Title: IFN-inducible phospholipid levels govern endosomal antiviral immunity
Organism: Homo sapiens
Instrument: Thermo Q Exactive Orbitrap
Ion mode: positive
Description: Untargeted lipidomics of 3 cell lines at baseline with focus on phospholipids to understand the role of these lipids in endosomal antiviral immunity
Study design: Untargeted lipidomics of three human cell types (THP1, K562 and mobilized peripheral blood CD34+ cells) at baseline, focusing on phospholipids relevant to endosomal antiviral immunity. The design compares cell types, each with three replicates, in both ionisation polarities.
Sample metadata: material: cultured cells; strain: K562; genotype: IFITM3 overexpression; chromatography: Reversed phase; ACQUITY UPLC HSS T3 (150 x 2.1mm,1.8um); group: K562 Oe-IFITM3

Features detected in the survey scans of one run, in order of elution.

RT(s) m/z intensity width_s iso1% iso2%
424 626.4836 1.3e4 4 - -
424 425.2873 1.1e4 14 - -
424 488.3246 9.9e3 5 - -
424 348.3667 7.1e3 6 - -
425 330.3367 1.7e4 13 - -
425 814.5584 1.2e4 118 - -
425 164.1283 1.1e4 223 - -
425 214.2530 1.0e4 47 - -
425 476.3066 9.4e3 28 - -
425 628.9584 8.7e3 13 - -
425 297.2792 7.4e3 11 - -
425 225.1964 6.1e3 8 - -
426 493.4214 8.6e4 5 27 -
426 435.3674 3.2e4 5 - -
426 522.4732 3.0e4 5 - -
426 473.3241 2.1e4 5 - -
426 141.1341 1.4e4 7 - -
426 167.0341 7.4e3 18 - -
426 157.0973 7.1e3 5 - -
426 211.1694 6.6e3 5 - -
427 416.3484 3.4e4 7 24 -
427 920.6870 1.6e4 5 - -
427 171.1323 1.0e4 98 - -
427 216.1597 8.4e3 13 - -
427 170.1177 8.1e3 36 - -
428 642.5153 9.6e4 4 39 -
428 200.1647 1.7e4 9 - -
428 490.3740 9.5e3 7 - -
428 270.2064 8.7e3 52 - -
428 185.1730 8.6e3 7 - -
428 223.1693 8.2e3 109 - -
428 470.3691 7.2e3 5 - -
428 582.4576 1.3e4 5 - -
428 636.4594 1.2e4 27 - -
428 177.1388 6.9e3 5 - -
428 163.1231 6.6e3 4 - -
428 129.1105 6.5e3 7 - -
430 132.1333 3.0e4 16 - -
430 148.1122 1.1e4 455 - -
430 363.9552 7.0e3 7 - -
430 876.6615 2.1e4 4 - -
430 447.3473 1.2e4 16 - -
430 144.1021 8.0e3 25 - -
432 197.2106 9.1e3 5 - -
432 196.1811 7.8e3 20 - -
432 554.1762 3.4e4 5 - -
432 270.2792 3.2e4 9 - -
432 482.3245 1.9e4 4 - -
432 595.2028 1.8e4 4 - -
432 493.4003 1.3e4 4 - -
432 311.2946 9.3e3 20 - -
432 184.1826 8.5e3 45 - -
432 759.5709 6.9e3 9 - -
432 178.1591 6.2e3 7 - -
433 449.3951 8.1e4 13 29 -
433 354.3367 6.2e4 11 25 -
433 391.3418 4.9e4 5 - -
433 413.3239 4.5e4 13 - -
433 791.5624 4.5e4 110 40 -
433 552.4027 3.6e4 4 - -
433 478.4470 1.9e4 5 - -
433 441.4416 1.2e4 9 - -
433 238.2278 7.9e3 20 - -
433 210.1968 7.6e3 49 - -
433 151.1232 6.0e3 7 - -
434 336.3261 4.2e4 11 23 -
434 376.3187 3.9e4 11 25 -
434 769.5462 1.8e4 7 75 -
434 306.2041 9.6e3 42 - -
434 127.1193 8.2e3 6 - -
434 392.2879 8.1e3 23 - -
434 605.5492 7.6e3 11 - -
434 232.1448 7.3e3 12 - -
434 168.1133 7.0e3 9 - -
434 295.2269 6.6e3 8 - -
434 204.1749 6.0e3 4 - -
435 405.3688 4.3e4 13 25 -
435 155.1477 2.6e4 58 - -
435 832.6352 1.9e4 4 - -
435 151.0967 1.1e4 54 - -
435 348.3667 6.7e3 9 - -
436 132.1336 3.1e4 18 - -
436 132.1217 9.2e3 9 - -
436 411.3218 7.4e3 13 - -
436 242.2844 6.3e3 9 - -
437 747.5343 2.1e4 4 95 -
437 169.1773 1.0e4 16 - -
437 197.2105 9.2e3 5 - -
437 247.0038 7.4e3 22 - -
438 551.3552 8.1e3 13 - -
439 239.2483 1.7e4 22 - -
439 292.8761 6.8e3 9 - -
439 725.5204 2.8e4 6 97 -
439 375.2141 8.8e3 9 - -
439 344.9844 7.0e3 8 - -
439 680.4835 6.6e3 10 - -
439 428.3847 6.2e3 8 - -
441 332.2907 8.5e3 25 - -
441 168.1748 7.9e3 20 - -
441 185.1730 7.8e3 9 - -
